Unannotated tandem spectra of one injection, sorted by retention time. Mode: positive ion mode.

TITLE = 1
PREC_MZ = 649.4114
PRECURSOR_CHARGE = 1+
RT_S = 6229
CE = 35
|Ion m/z|I|
|---:|---:|
|221.1539|52|
|368.8041|11|
|384.8666|6|
|394.8772|7|
|394.9078|11|
|394.9395|16|
|407.2559|9|
|425.2881|12|
|456.2881|7|
|481.1346|22|
|490.7132|9|
|502.6099|24|
|516.9763|19|
|517.2642|7|
|517.3466|11|
|517.4661|8|
|517.7219|13|
|517.9683|16|
|519.2150|16|
|519.7184|12|
|520.3422|15|
|520.7173|19|
|534.4037|8|
|552.9034|30|
|560.3225|30|
|560.7676|16|
|562.9558|41|
|610.9462|7|
|612.6497|19|
|614.3156|44|
|614.7466|27|
|616.4144|100|
|616.7577|7|
|616.8538|8|
|620.6387|9|
|620.8856|7|
//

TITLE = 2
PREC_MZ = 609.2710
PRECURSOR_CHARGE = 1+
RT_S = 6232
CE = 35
|Ion m/z|I|
|---:|---:|
|185.0580|19|
|198.1579|19|
|314.8026|21|
|318.8988|19|
|318.9359|30|
|394.8702|26|
|394.9233|48|
|450.4108|20|
|450.5093|41|
|468.1514|21|
|482.2015|22|
|482.4328|38|
|483.0772|21|
|490.7400|37|
|514.6871|26|
|515.8564|26|
|516.9741|48|
|517.3423|27|
|517.4751|39|
|517.6129|21|
|517.7190|82|
|518.3450|29|
|518.5911|26|
|519.2150|61|
|519.4661|21|
|519.8286|23|
|520.3437|50|
|520.4586|29|
|520.7222|52|
|547.8026|22|
|548.2391|100|
|560.7619|58|
|561.1951|84|
|563.6380|20|
|563.8364|80|
|564.1327|19|
//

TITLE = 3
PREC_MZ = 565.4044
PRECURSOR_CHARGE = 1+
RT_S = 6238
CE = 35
|Ion m/z|I|
|---:|---:|
|176.9979|10|
|181.0996|12|
|207.1163|15|
|209.1324|22|
|221.1321|11|
|221.1527|27|
|327.7201|14|
|357.2575|34|
|373.2588|10|
|385.2873|43|
|386.2949|16|
|413.2829|19|
|425.2858|33|
|443.1944|10|
|443.2947|10|
|473.3455|26|
|479.8487|16|
|480.4954|14|
|480.7032|13|
|491.3302|15|
|502.6114|45|
|509.3401|35|
|510.3438|18|
|516.9723|18|
|517.9636|19|
|518.5881|15|
|518.8343|16|
|518.9565|11|
|519.2109|20|
|520.2037|13|
|520.3384|20|
|520.4669|10|
|520.7185|10|
|547.3940|100|
|548.3984|58|
|562.9552|48|
//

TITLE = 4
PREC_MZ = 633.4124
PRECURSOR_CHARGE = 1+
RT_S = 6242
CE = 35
|Ion m/z|I|
|---:|---:|
|207.9632|12|
|208.0474|13|
|254.0123|12|
|254.0825|15|
|394.9244|35|
|430.6690|27|
|474.1931|13|
|474.3340|15|
|479.8524|30|
|480.4945|36|
|481.1330|34|
|481.5154|12|
|481.7799|41|
|481.8804|18|
|481.9384|13|
|483.0757|36|
|504.5208|13|
|504.6030|13|
|504.7018|15|
|509.9833|14|
|510.0508|15|
|510.0730|13|
|510.1877|12|
|517.8470|13|
|518.9563|21|
|519.2164|50|
|519.3317|19|
|520.3427|35|
|561.3374|20|
|562.5045|14|
|562.5624|11|
|562.9546|82|
|563.8386|52|
|614.3277|100|
|614.8611|17|
//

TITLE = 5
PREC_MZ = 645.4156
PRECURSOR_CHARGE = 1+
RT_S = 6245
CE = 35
|Ion m/z|I|
|---:|---:|
|256.8487|12|
|323.1140|11|
|327.7311|15|
|394.9278|36|
|416.9967|11|
|480.7142|20|
|481.1399|19|
|481.7787|27|
|481.9904|15|
|483.0726|18|
|517.9741|13|
|518.2880|14|
|518.3422|14|
|518.4612|14|
|518.5873|12|
|518.6981|11|
|518.8436|32|
|519.0527|12|
|519.2151|36|
|519.5908|26|
|519.7133|28|
|520.0794|14|
|520.3398|12|
|520.4664|30|
|559.9207|13|
|560.3260|31|
|560.7494|14|
|560.9650|11|
|561.2001|50|
|561.6349|21|
|562.9532|59|
|575.7595|13|
|613.7005|19|
|614.3253|100|
|614.5858|13|
|614.7415|31|
//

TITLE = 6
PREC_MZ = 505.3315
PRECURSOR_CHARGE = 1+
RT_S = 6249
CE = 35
|Ion m/z|I|
|---:|---:|
|127.0395|21|
|200.0025|22|
|200.0436|23|
|209.0742|27|
|214.8129|23|
|265.9207|22|
|266.2680|25|
|266.3131|21|
|266.8076|51|
|268.2418|20|
|327.7296|40|
|331.4026|24|
|364.7398|26|
|394.9141|91|
|394.9600|21|
|405.2762|100|
|405.3118|19|
|425.2941|50|
|431.8654|34|
|441.1602|28|
|441.2076|20|
|441.2713|23|
|444.0162|21|
|451.6516|26|
|457.5103|22|
|479.4341|23|
|479.4835|23|
|479.8486|43|
|480.1164|26|
|480.2558|25|
|480.3700|20|
|480.4964|79|
|495.2027|26|
|495.3791|23|
|495.5838|36|
|502.6127|35|
//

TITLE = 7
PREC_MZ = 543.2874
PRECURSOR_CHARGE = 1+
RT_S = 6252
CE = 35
|Ion m/z|I|
|---:|---:|
|409.1765|100|
//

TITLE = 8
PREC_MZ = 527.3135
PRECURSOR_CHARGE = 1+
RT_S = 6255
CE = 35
|Ion m/z|I|
|---:|---:|
|393.2027|100|
//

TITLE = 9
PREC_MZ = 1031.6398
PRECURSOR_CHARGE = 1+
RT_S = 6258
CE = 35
|Ion m/z|I|
|---:|---:|
|327.7368|19|
|376.9145|28|
|387.4293|24|
|477.6779|26|
|481.1366|37|
|481.7838|33|
|483.1902|24|
|517.3433|22|
|517.5275|20|
|519.2130|55|
|520.2213|23|
|520.3402|39|
|520.7160|34|
|526.4523|29|
|537.6724|18|
|538.0555|18|
|540.3474|20|
|552.9343|22|
|553.2589|19|
|560.7605|21|
|561.2005|77|
|562.9514|74|
|565.5938|24|
|612.5653|20|
|614.3077|97|
|614.7354|23|
|673.2236|58|
|675.7515|59|
|691.0959|100|
|748.6469|51|
|750.2189|35|
|840.1384|25|
|841.1281|36|
|921.4359|36|
|964.8290|51|
|967.4270|51|
//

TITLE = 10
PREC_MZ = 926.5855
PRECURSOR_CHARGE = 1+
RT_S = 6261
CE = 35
|Ion m/z|I|
|---:|---:|
|340.6687|18|
|425.3032|24|
|436.0397|14|
|480.4917|30|
|480.7106|18|
|482.2164|26|
|516.9708|27|
|517.3496|17|
|517.4694|14|
|518.7114|21|
|518.8406|41|
|519.2147|33|
|520.3425|14|
|520.4603|22|
|520.7150|44|
|560.3251|47|
|561.6335|26|
|563.8326|29|
|566.5392|17|
|614.2822|21|
|614.7400|28|
|615.3688|15|
|615.7919|27|
|673.2304|48|
|674.4859|31|
|677.0200|46|
|691.1121|100|
|730.8816|15|
|731.2845|16|
|748.6461|54|
|751.7893|26|
|793.2421|16|
|837.2011|15|
|841.1449|28|
|846.0735|37|
|846.4036|16|
//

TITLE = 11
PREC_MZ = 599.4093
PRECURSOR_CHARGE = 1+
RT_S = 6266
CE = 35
|Ion m/z|I|
|---:|---:|
|188.9214|13|
|204.9110|13|
|204.9352|14|
|242.8577|16|
|356.3070|13|
|356.3667|15|
|394.9047|31|
|394.9357|29|
|402.0999|15|
|410.0084|28|
|502.3014|13|
|502.5244|13|
|502.6032|33|
|507.2040|16|
|507.2673|19|
|508.0405|13|
|508.3403|15|
|509.3549|41|
|517.2408|30|
|517.4651|13|
|517.7179|100|
|518.5873|14|
|518.7128|32|
|519.2164|50|
|519.5892|29|
|520.7172|29|
|559.8926|18|
|560.3240|43|
|560.9764|12|
|561.1979|41|
|562.0740|31|
|562.2286|13|
|563.8359|52|
|581.9443|13|
|582.0435|12|
|583.4080|37|
//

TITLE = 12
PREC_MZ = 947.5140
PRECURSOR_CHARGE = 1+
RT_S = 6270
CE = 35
|Ion m/z|I|
|---:|---:|
|425.3005|13|
|480.1679|12|
|480.4931|16|
|481.1351|15|
|481.7755|12|
|483.0769|10|
|494.9487|7|
|500.2866|5|
|517.3427|9|
|562.9535|25|
|563.5349|7|
|563.8404|16|
|612.6514|16|
|614.3884|7|
|614.7417|20|
|615.7896|13|
|642.4661|5|
|642.6293|6|
|652.0511|6|
|669.2870|100|
|691.1053|37|
|696.4084|5|
|697.3192|39|
|747.0938|19|
|748.6472|13|
|748.9931|5|
|750.2134|19|
|766.2565|5|
|767.0347|6|
|839.1673|12|
|841.1354|13|
|845.8075|6|
|846.0748|13|
|854.2701|5|
|861.2966|6|
|861.8036|7|
//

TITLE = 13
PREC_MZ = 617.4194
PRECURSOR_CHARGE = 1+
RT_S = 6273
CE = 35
|Ion m/z|I|
|---:|---:|
|201.1315|11|
|221.1527|28|
|253.7300|11|
|286.1934|16|
|291.0594|16|
|327.7213|19|
|425.3029|12|
|441.2275|14|
|444.1306|16|
|444.3292|12|
|448.2605|15|
|449.9950|10|
|465.1737|34|
|475.4813|11|
|501.1634|16|
|502.6607|16|
|510.5012|19|
|517.7192|62|
|518.3438|18|
|519.2078|32|
|519.7116|24|
|519.9662|17|
|520.3416|23|
|524.3461|100|
|530.0002|17|
|558.0590|10|
|560.3273|17|
|561.1178|12|
|561.1966|40|
|562.9570|43|
|598.4028|41|
|598.6631|14|
|599.4052|21|
|614.3130|51|
|614.4250|10|
|614.7425|40|
//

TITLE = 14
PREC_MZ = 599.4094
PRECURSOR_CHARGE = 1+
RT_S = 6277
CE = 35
|Ion m/z|I|
|---:|---:|
|194.1607|11|
|239.7628|14|
|242.7587|9|
|377.2448|20|
|394.9277|20|
|394.9960|9|
|444.4915|9|
|446.5280|9|
|460.4790|9|
|507.3473|75|
|511.6521|9|
|516.9716|18|
|517.3513|9|
|517.4655|12|
|517.7173|51|
|517.9650|14|
|518.2272|12|
|518.3311|9|
|518.4766|12|
|518.5806|11|
|519.2674|9|
|519.7162|9|
|519.8528|9|
|520.3377|20|
|520.8563|9|
|521.0803|13|
|545.3717|12|
|552.8657|23|
|561.3585|10|
|562.3704|10|
|562.5180|13|
|562.9512|36|
|563.8381|18|
|565.9821|11|
|566.3262|9|
|581.3997|100|
//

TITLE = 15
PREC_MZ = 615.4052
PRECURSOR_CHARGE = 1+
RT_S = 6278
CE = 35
|Ion m/z|I|
|---:|---:|
|221.1540|28|
|241.2039|18|
|310.7686|12|
|324.6753|11|
|394.9417|41|
|425.3166|11|
|467.2369|11|
|479.8497|21|
|480.0433|11|
|480.4943|26|
|501.6710|12|
|515.8596|21|
|516.7405|13|
|516.8477|10|
|516.9805|29|
|517.4733|23|
|517.7220|42|
|517.8417|13|
|519.2137|33|
|519.5642|12|
|519.6298|11|
|519.7152|26|
|519.9716|11|
|520.2220|11|
|520.3374|20|
|520.4070|11|
|523.3439|100|
|552.8662|12|
|560.3276|41|
|562.9530|73|
|563.2484|13|
|578.2526|12|
|579.3771|21|
|593.7964|15|
|597.3974|43|
|600.5255|14|
//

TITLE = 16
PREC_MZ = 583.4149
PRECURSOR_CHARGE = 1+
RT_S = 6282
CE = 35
|Ion m/z|I|
|---:|---:|
|168.2009|15|
|194.0309|15|
|222.7467|16|
|241.1481|16|
|333.0406|16|
|395.4052|17|
|396.8792|15|
|403.1535|31|
|404.1537|32|
|443.5027|18|
|443.6537|15|
|481.9949|22|
|482.8603|16|
|483.0740|40|
|484.5020|18|
|484.6893|18|
|502.6702|46|
|516.2299|23|
|517.3414|33|
|517.7186|100|
|518.3436|33|
|518.4703|20|
|518.5818|26|
|518.9490|22|
|519.2132|37|
|519.8533|18|
|520.7169|61|
|524.2621|15|
|548.2951|14|
|553.1774|14|
|560.7677|32|
|561.1943|63|
|562.9559|77|
|565.4106|55|
|566.4101|56|
|574.8125|15|
//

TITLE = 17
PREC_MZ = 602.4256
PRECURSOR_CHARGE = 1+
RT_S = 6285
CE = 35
|Ion m/z|I|
|---:|---:|
|221.1536|36|
|238.1784|13|
|263.8231|13|
|345.0670|14|
|346.0558|13|
|382.7553|15|
|394.9163|14|
|394.9408|30|
|395.0602|15|
|395.0969|13|
|395.7603|16|
|395.9876|16|
|508.3537|41|
|509.1712|13|
|509.3552|100|
|509.4100|13|
|517.7218|43|
|518.0954|18|
|518.2339|22|
|518.3347|16|
|518.3922|12|
|520.3376|27|
|545.1613|12|
|545.1946|13|
|552.8654|36|
|560.0242|14|
|560.3259|59|
|561.1987|77|
|561.7714|13|
|562.9554|86|
|563.5551|22|
|563.8375|46|
|566.4544|12|
|566.6947|19|
|583.4074|70|
|585.0786|12|
//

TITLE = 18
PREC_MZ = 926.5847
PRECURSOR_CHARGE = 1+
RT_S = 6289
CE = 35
|Ion m/z|I|
|---:|---:|
|359.1375|14|
|394.9267|62|
|411.8018|13|
|450.3179|13|
|450.4235|16|
|450.5079|22|
|481.0923|15|
|481.1381|31|
|481.7803|15|
|481.9975|14|
|518.7166|19|
|518.8392|17|
|519.0750|13|
|519.2098|31|
|520.2262|13|
|520.3461|23|
|520.4597|18|
|520.7154|19|
|520.8504|14|
|528.0551|14|
|528.3243|13|
|545.3569|24|
|560.3238|42|
|562.9561|77|
|613.7012|13|
|614.7448|62|
|618.1575|15|
|652.4248|16|
|676.5994|13|
|677.0234|38|
|691.1176|100|
|747.8622|14|
|748.6470|52|
|750.2083|38|
|839.1769|30|
|921.4785|37|
//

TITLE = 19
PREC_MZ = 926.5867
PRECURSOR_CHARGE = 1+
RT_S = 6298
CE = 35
|Ion m/z|I|
|---:|---:|
|260.0271|20|
|394.9338|52|
|395.0612|20|
|403.6898|20|
|418.1789|18|
|419.3657|24|
|480.4955|44|
|483.0768|46|
|510.1309|18|
|511.9173|20|
|514.6621|17|
|517.7205|81|
|518.0978|21|
|519.2136|42|
|519.3347|20|
|520.4645|32|
|520.7186|88|
|525.7349|33|
|540.2928|32|
|558.6425|18|
|559.0240|25|
|560.1905|20|
|560.3256|79|
|562.9575|92|
|606.7741|18|
|611.7747|19|
|611.9604|18|
|650.6472|19|
|689.4450|22|
|691.1260|61|
|695.9539|20|
|712.0828|23|
|747.0940|100|
|747.5074|21|
|750.2034|82|
|840.2912|18|
//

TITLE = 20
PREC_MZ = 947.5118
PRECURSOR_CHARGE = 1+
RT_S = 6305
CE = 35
|Ion m/z|I|
|---:|---:|
|276.0453|9|
|343.6540|8|
|394.9075|17|
|425.2960|20|
|481.1358|22|
|481.3476|12|
|483.0729|22|
|483.1872|9|
|516.9818|9|
|517.1986|9|
|517.3458|13|
|517.7202|49|
|517.9681|15|
|520.4691|18|
|552.8491|16|
|560.3260|30|
|561.2008|12|
|562.9549|47|
|613.6964|12|
|614.3098|67|
|615.4283|9|
|615.8005|15|
|669.2883|100|
|670.2880|28|
|677.0260|32|
|690.8245|8|
|691.0126|10|
|691.1083|13|
|691.1827|16|
|697.3156|35|
|747.0978|28|
|750.2127|23|
|750.9781|12|
|751.7903|14|
|839.1575|17|
|921.4243|10|
//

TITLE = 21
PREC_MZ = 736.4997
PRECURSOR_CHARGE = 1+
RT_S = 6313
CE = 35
|Ion m/z|I|
|---:|---:|
|291.7509|14|
|364.0706|15|
|389.9156|14|
|394.1513|16|
|394.9115|19|
|394.9421|18|
|401.7553|19|
|425.3242|14|
|427.4749|17|
|454.1600|20|
|481.1336|17|
|481.7804|24|
|482.0059|15|
|483.0736|22|
|483.1779|16|
|510.8961|15|
|516.2413|17|
|516.9845|18|
|517.3488|19|
|517.7233|47|
|520.3445|32|
|520.7142|33|
|560.3238|45|
|561.1989|60|
|562.0745|19|
|562.9503|38|
|584.4835|15|
|613.6920|24|
|614.3290|100|
|614.7423|63|
|615.7982|24|
|671.9732|15|
|677.0307|30|
|681.2010|15|
|691.1180|71|
|702.0084|17|
//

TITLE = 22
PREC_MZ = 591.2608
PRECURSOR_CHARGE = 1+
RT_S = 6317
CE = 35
|Ion m/z|I|
|---:|---:|
|180.2319|20|
|281.3333|32|
|300.3051|14|
|302.2226|13|
|333.1763|31|
|431.9423|26|
|442.4495|28|
|450.8745|18|
|479.8369|20|
|480.0964|18|
|480.1806|33|
|480.4960|47|
|481.4991|15|
|481.7780|42|
|483.0716|51|
|499.3769|15|
|499.7596|13|
|499.8338|19|
|500.0157|18|
|516.8826|18|
|516.9823|48|
|518.2242|15|
|518.7113|21|
|518.8375|31|
|518.9441|14|
|519.7167|30|
|525.6188|23|
|552.6454|14|
|552.7927|14|
|560.7557|26|
|560.9083|18|
|561.1971|98|
|562.6762|14|
|562.9536|100|
|563.2053|25|
|574.6336|20|
//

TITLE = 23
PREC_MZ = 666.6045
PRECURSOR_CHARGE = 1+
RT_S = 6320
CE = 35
|Ion m/z|I|
|---:|---:|
|180.8735|19|
|180.8903|23|
|397.9252|21|
|421.3195|40|
|425.0532|32|
|425.2814|31|
|425.3116|25|
|450.5040|38|
|471.8386|24|
|481.1347|63|
|483.0749|54|
|502.5422|26|
|502.6017|50|
|517.7194|79|
|518.3465|17|
|518.5927|29|
|518.8411|32|
|519.2090|56|
|519.5901|27|
|519.9672|27|
|520.0508|30|
|520.4680|44|
|524.2855|17|
|524.5133|23|
|524.6068|20|
|561.2005|100|
|562.8105|19|
|563.5440|20|
|563.8365|70|
|585.4440|17|
|612.6454|49|
|613.7000|34|
|614.3259|94|
|614.5341|24|
|614.7431|26|
|615.7834|40|
//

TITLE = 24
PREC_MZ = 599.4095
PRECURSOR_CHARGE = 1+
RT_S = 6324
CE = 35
|Ion m/z|I|
|---:|---:|
|165.0888|18|
|190.2382|17|
|198.0542|23|
|278.2812|20|
|320.7959|16|
|380.3315|17|
|394.9241|52|
|434.3406|15|
|480.4914|34|
|481.1354|35|
|483.0706|29|
|483.1911|16|
|483.7182|31|
|514.4464|16|
|516.9797|31|
|517.2299|21|
|517.7205|100|
|517.7835|20|
|517.9749|23|
|518.2195|15|
|518.5924|15|
|518.7038|15|
|518.8405|37|
|518.9564|20|
|519.3354|25|
|519.5853|23|
|519.9677|16|
|520.2059|25|
|520.7123|32|
|520.9737|27|
|560.3263|60|
|560.7375|22|
|561.2003|94|
|561.6434|18|
|573.7282|26|
|574.9407|15|
//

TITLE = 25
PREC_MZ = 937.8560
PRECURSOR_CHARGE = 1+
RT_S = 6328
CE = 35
|Ion m/z|I|
|---:|---:|
|363.2486|16|
|394.9289|62|
|425.3071|41|
|450.5055|24|
|480.1748|23|
|480.4931|41|
|480.7108|19|
|517.4698|23|
|517.7198|81|
|517.9775|18|
|519.5895|24|
|519.7180|27|
|520.0955|24|
|520.3381|42|
|520.4673|34|
|537.7091|25|
|560.3229|64|
|560.7614|35|
|562.9518|99|
|563.5388|22|
|563.6844|17|
|563.8364|34|
|614.2642|18|
|614.7477|70|
|614.8625|19|
|615.7866|18|
|675.7537|38|
|677.0187|38|
|691.1144|100|
|747.0962|70|
|748.6486|48|
|808.0121|20|
|841.1349|41|
|847.0786|35|
|920.8285|17|
|921.4691|44|
//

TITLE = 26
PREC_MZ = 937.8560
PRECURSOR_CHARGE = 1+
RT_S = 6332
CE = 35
|Ion m/z|I|
|---:|---:|
|481.7781|21|
|483.0736|30|
|506.3573|18|
|508.3137|16|
|517.3446|34|
|517.6027|17|
|517.7205|94|
|517.9589|48|
|518.0876|26|
|518.3410|27|
|518.4642|27|
|518.8397|28|
|559.0233|16|
|559.3911|16|
|560.3246|25|
|562.9545|73|
|563.5342|15|
|564.2767|18|
|566.2575|19|
|605.1526|15|
|611.6117|29|
|612.4767|14|
|614.3234|92|
|677.0220|45|
|680.9286|23|
|691.1130|100|
|747.0883|35|
|748.6448|46|
|749.0159|17|
|749.4603|18|
|750.2101|56|
|766.5586|14|
|767.4429|16|
|767.8632|22|
|771.2775|15|
|911.7988|15|
//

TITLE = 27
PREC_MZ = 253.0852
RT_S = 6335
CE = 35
|Ion m/z|I|
|---:|---:|
|56.9598|7|
|66.9360|15|
|70.0069|7|
|70.0135|6|
|70.9618|7|
|92.8643|15|
|122.8630|7|
|123.8963|11|
|123.9004|8|
|141.0091|10|
|151.0390|100|
|168.0379|10|
|168.8804|12|
|187.9344|9|
|200.8641|7|
|200.8980|10|
|222.7405|8|
|225.0264|9|
|225.0463|11|
|225.0663|47|
|225.0774|7|
|229.8872|9|
|229.8969|7|
|238.0613|20|
//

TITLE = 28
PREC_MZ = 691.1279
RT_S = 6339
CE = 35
|Ion m/z|I|
|---:|---:|
|250.1526|18|
|394.9090|51|
|425.2896|47|
|426.2912|17|
|448.5391|29|
|448.8757|19|
|480.4377|18|
|480.4919|43|
|481.1442|34|
|497.0683|18|
|502.6143|77|
|506.1293|18|
|516.8568|35|
|517.3484|29|
|517.7172|51|
|517.9708|39|
|518.1054|19|
|518.4667|45|
|518.7095|34|
|518.9557|24|
|520.3377|40|
|520.7239|37|
|537.1167|19|
|538.6059|19|
|560.3230|75|
|560.7665|17|
|562.9567|100|
|563.5416|20|
|563.8370|62|
|612.8673|21|
|614.2985|61|
|614.4042|30|
|671.3563|22|
|675.3130|18|
|675.7566|59|
|677.0231|34|
//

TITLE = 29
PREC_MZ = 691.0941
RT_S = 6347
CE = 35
|Ion m/z|I|
|---:|---:|
|220.1206|24|
|220.9439|16|
|320.7182|12|
|327.7264|21|
|357.2398|15|
|394.9119|27|
|419.5114|18|
|419.7332|13|
|425.2884|21|
|430.7175|17|
|480.5757|12|
|504.9441|14|
|505.1907|14|
|517.3455|17|
|517.7188|69|
|517.9737|12|
|518.3413|17|
|519.2187|30|
|520.3403|28|
|520.7203|22|
|531.0829|15|
|538.5126|14|
|538.5939|12|
|560.7574|20|
|561.1989|66|
|562.9589|57|
|563.2200|14|
|563.4478|16|
|563.5361|12|
|563.8361|32|
|593.7913|11|
|612.3813|12|
|613.6929|12|
|614.3019|100|
|673.4345|17|
|675.7587|38|
//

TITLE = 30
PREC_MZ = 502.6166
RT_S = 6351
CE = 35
|Ion m/z|I|
|---:|---:|
|136.0986|31|
|142.1180|39|
|142.1384|27|
|164.0643|23|
|164.0750|34|
|170.0082|30|
|170.0187|24|
|195.0913|30|
|195.1159|25|
|239.3039|23|
|241.9691|32|
|244.7342|25|
|244.7424|27|
|271.3398|24|
|313.9538|27|
|313.9927|25|
|324.6545|27|
|324.7030|42|
|327.6890|55|
|327.7444|51|
|336.1010|37|
|372.8616|31|
|373.0504|32|
|394.9089|57|
|395.7089|35|
|396.0808|24|
|425.2953|100|
|455.4110|29|
|479.8604|63|
|480.4911|69|
|480.6756|27|
|497.8500|55|
//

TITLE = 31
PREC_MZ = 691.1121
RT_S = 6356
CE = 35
|Ion m/z|I|
|---:|---:|
|202.9746|17|
|214.9795|20|
|277.8995|16|
|394.9120|48|
|394.9464|18|
|425.2880|38|
|430.7838|21|
|480.4902|35|
|480.7064|19|
|480.8070|28|
|483.0792|37|
|491.4473|23|
|502.6143|100|
|512.6699|21|
|516.7832|21|
|516.9698|28|
|517.0239|18|
|517.4694|27|
|517.7200|66|
|520.2185|30|
|520.4648|37|
|552.5877|18|
|560.3260|71|
|561.6442|33|
|563.8403|66|
|600.0208|18|
|600.1525|23|
|600.3635|25|
|612.6483|42|
|613.6856|21|
|613.8415|26|
|614.1138|15|
|614.7436|58|
|615.7984|34|
|676.5841|19|
|677.0292|56|
//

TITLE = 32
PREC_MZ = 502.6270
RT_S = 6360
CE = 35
|Ion m/z|I|
|---:|---:|
|157.8011|28|
|157.9193|28|
|224.1468|27|
|224.1580|33|
|245.9283|28|
|251.8519|26|
|251.9227|37|
|263.3083|34|
|401.9470|36|
|416.9976|60|
|425.0597|36|
|425.0833|35|
|425.2773|100|
|449.0670|51|
|452.9747|30|
|479.8537|89|
|480.4918|98|
|480.7046|32|
|480.9352|36|
|481.8599|27|
|481.9988|72|
|482.1051|72|
|498.1385|29|
|498.2474|38|
|498.3286|30|
//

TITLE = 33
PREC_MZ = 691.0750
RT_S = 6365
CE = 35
|Ion m/z|I|
|---:|---:|
|192.8912|21|
|199.1547|20|
|199.1664|22|
|250.2849|22|
|368.1417|24|
|382.9364|22|
|394.9126|66|
|480.4918|46|
|480.7120|25|
|483.0771|70|
|489.8319|21|
|501.8004|20|
|502.4792|23|
|502.6855|31|
|516.9716|48|
|518.2160|29|
|518.4686|61|
|520.3380|47|
|552.8193|30|
|560.1375|23|
|560.3215|84|
|560.4037|29|
|560.4858|21|
|561.1964|37|
|561.3550|22|
|563.5374|28|
|563.8394|75|
|584.1245|31|
|612.5809|21|
|612.7704|28|
|614.3092|59|
|614.7435|100|
|649.5002|22|
|663.0527|31|
|674.2546|24|
|677.0292|94|
//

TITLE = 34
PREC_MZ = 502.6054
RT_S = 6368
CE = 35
|Ion m/z|I|
|---:|---:|
|204.0258|36|
|217.8049|34|
|217.8628|43|
|255.3027|50|
|257.3166|30|
|269.0396|30|
|269.0503|36|
|354.2640|33|
|354.3505|40|
|394.9065|100|
|396.8445|31|
|406.2683|38|
|406.4116|34|
|410.4000|30|
|423.8015|35|
|442.0001|42|
|442.0468|48|
|448.2642|71|
|455.2231|40|
|455.4066|34|
|471.0725|34|
|481.0308|38|
|481.2414|48|
|483.4179|28|
|498.5179|37|
|498.6596|40|
//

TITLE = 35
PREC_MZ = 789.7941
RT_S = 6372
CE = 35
|Ion m/z|I|
|---:|---:|
|219.9888|13|
|220.1190|13|
|236.9449|14|
|240.0494|14|
|327.7306|13|
|388.4181|13|
|394.9089|18|
|399.4666|14|
|424.4989|14|
|429.1544|15|
|480.4932|29|
|481.1387|27|
|481.4174|14|
|516.7306|14|
|516.9680|33|
|517.9671|26|
|518.0900|17|
|520.2225|13|
|520.3415|24|
|531.8297|13|
|552.6431|19|
|552.8568|18|
|552.9773|14|
|553.0849|13|
|560.7599|19|
|561.1954|64|
|562.5157|18|
|562.9568|82|
|592.2840|13|
|612.6454|38|
|614.7437|24|
|615.7982|31|
|675.7579|39|
|691.1033|100|
|747.0948|45|
|750.2133|53|
//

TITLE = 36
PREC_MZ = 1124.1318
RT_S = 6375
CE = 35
|Ion m/z|I|
|---:|---:|
|394.9305|41|
|425.3037|29|
|448.7714|20|
|448.8586|18|
|481.1395|29|
|483.0749|49|
|502.5948|49|
|516.2307|30|
|516.7295|19|
|516.8466|18|
|516.9765|30|
|517.2205|18|
|517.3359|20|
|517.7213|67|
|520.3398|17|
|520.4673|20|
|552.8984|51|
|560.3238|34|
|561.1971|72|
|562.9537|84|
|563.8420|35|
|614.3386|50|
|614.7433|41|
|673.2286|44|
|675.7595|29|
|691.0489|38|
|691.1324|32|
|748.6445|37|
|750.2067|66|
|839.1786|31|
|928.1684|15|
|928.7350|16|
|959.6835|38|
|962.2532|70|
|964.8383|100|
|966.1272|32|
//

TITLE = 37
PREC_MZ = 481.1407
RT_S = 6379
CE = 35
|Ion m/z|I|
|---:|---:|
|127.0007|22|
|127.0126|23|
|129.9652|20|
|129.9882|22|
|130.0038|19|
|149.0465|18|
|149.0588|23|
|152.0394|19|
|160.9015|40|
|163.8699|52|
|243.1492|23|
|243.1640|36|
|262.2938|30|
|394.9158|100|
|446.9951|23|
|447.0508|25|
|449.0632|24|
|449.1184|24|
|449.1908|35|
|470.4865|34|
|470.8610|26|
|470.9198|25|
//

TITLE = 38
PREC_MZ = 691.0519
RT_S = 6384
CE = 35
|Ion m/z|I|
|---:|---:|
|274.2827|11|
|277.1016|17|
|298.8878|11|
|305.6861|10|
|313.8624|17|
|327.7266|10|
|350.3987|9|
|384.3845|10|
|394.9772|13|
|433.3920|10|
|433.6660|10|
|450.5037|22|
|480.8126|11|
|480.9457|9|
|481.1208|13|
|481.7795|25|
|482.2198|9|
|483.7295|19|
|516.8677|9|
|517.7197|72|
|517.9711|10|
|518.0887|15|
|518.3386|22|
|518.5974|11|
|518.8412|21|
|519.2180|28|
|519.8535|11|
|560.7599|17|
|561.1934|47|
|562.6992|9|
|563.8373|29|
|564.0004|9|
|614.3165|100|
|615.7929|20|
|675.7504|32|
|682.8396|10|
//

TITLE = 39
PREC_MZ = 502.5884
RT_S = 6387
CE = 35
|Ion m/z|I|
|---:|---:|
|152.9698|30|
|159.8025|30|
|159.8109|22|
|177.1937|33|
|188.9803|24|
|189.0106|22|
|220.1183|52|
|222.0005|47|
|362.9196|21|
|364.2543|21|
|364.2970|26|
|398.9395|26|
|425.2961|100|
|439.7317|28|
|469.6596|37|
|469.7813|23|
|480.7057|63|
|483.7256|59|
|487.8791|31|
|487.9176|23|
|487.9944|22|
|488.1756|36|
|488.2532|34|
|488.3173|25|
|488.4600|24|
//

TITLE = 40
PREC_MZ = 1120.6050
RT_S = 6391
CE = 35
|Ion m/z|I|
|---:|---:|
|450.4271|29|
|473.0598|19|
|479.8505|27|
|480.1715|26|
|480.4912|35|
|480.7052|20|
|481.1361|51|
|481.7844|44|
|483.0712|42|
|516.7176|19|
|516.9778|42|
|517.3450|22|
|517.4733|25|
|517.7191|99|
|518.8384|31|
|518.9644|23|
|519.2142|50|
|519.5814|21|
|560.3215|40|
|614.7496|42|
|674.4852|39|
|675.7572|41|
|677.0215|47|
|691.0908|100|
|747.0941|64|
|748.6479|50|
|750.2063|75|
|750.9910|20|
|839.1700|23|
|842.4442|19|
|842.8492|19|
|843.7597|19|
|844.0972|21|
|921.4551|40|
|999.1827|20|
|1083.6606|24|
//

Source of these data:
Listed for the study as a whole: Petroselinum crispum, blank sample
Instrument: LTQ-FT (Thermo Fisher Scientific)
Sample: cultivar: Paramount; organism: Petroselinum crispum; treatment: cultivation shelf grown; tissue: shoot
Study: LC-MS analysis of parsley
Accession: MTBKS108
